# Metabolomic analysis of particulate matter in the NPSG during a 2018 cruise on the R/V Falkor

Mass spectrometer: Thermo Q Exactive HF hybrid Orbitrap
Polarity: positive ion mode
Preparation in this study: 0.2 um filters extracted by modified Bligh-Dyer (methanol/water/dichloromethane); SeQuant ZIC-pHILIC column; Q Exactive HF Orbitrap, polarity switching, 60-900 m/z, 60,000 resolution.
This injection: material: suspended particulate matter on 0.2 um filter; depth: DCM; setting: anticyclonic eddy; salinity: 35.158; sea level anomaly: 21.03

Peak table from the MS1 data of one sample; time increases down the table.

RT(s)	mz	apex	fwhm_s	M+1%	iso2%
712	238.988	8.5e4	189	-	-
712	182.024	5.1e4	32	-	-
712	157.980	5.1e4	43	-	-
712	498.950	5.0e4	21	-	-
712	136.076	4.9e4	45	-	-
712	143.011	4.8e4	44	-	-
712	231.123	4.3e4	31	-	-
712	226.107	3.8e4	6	-	-
713	334.222	1.0e5	192	-	-
713	143.030	8.1e4	173	-	-
713	95.049	7.1e4	15	-	-
713	127.112	5.2e4	123	-	-
713	315.180	5.1e4	69	-	-
713	260.186	4.3e4	44	-	-
713	87.056	3.8e4	11	-	-
713	137.133	3.7e4	7	-	-
713	114.956	3.5e4	5	-	-
714	115.123	2.6e5	209	-	-
714	278.160	2.1e5	200	-	-
714	262.165	2.0e5	199	-	-
714	125.096	2.0e5	477	-	-
714	357.099	1.0e5	60	-	-
714	125.020	6.3e4	192	-	-
714	95.546	6.1e4	31	-	-
714	223.987	6.0e4	161	-	-
714	140.082	5.6e4	40	-	-
714	142.123	5.1e4	90	-	-
714	131.082	4.9e4	95	-	-
714	108.081	4.7e4	117	-	-
714	346.186	4.4e4	31	-	-
714	192.102	4.3e4	45	-	-
714	272.186	4.2e4	16	-	-
714	228.131	4.1e4	11	-	-
714	357.968	3.9e4	7	-	-
714	141.000	3.8e4	17	-	-
714	232.118	3.7e4	12	-	-
715	166.098	5.4e4	152	-	-
715	179.143	4.7e4	25	-	-
715	414.981	4.6e4	41	-	-
715	173.117	4.1e4	38	-	-
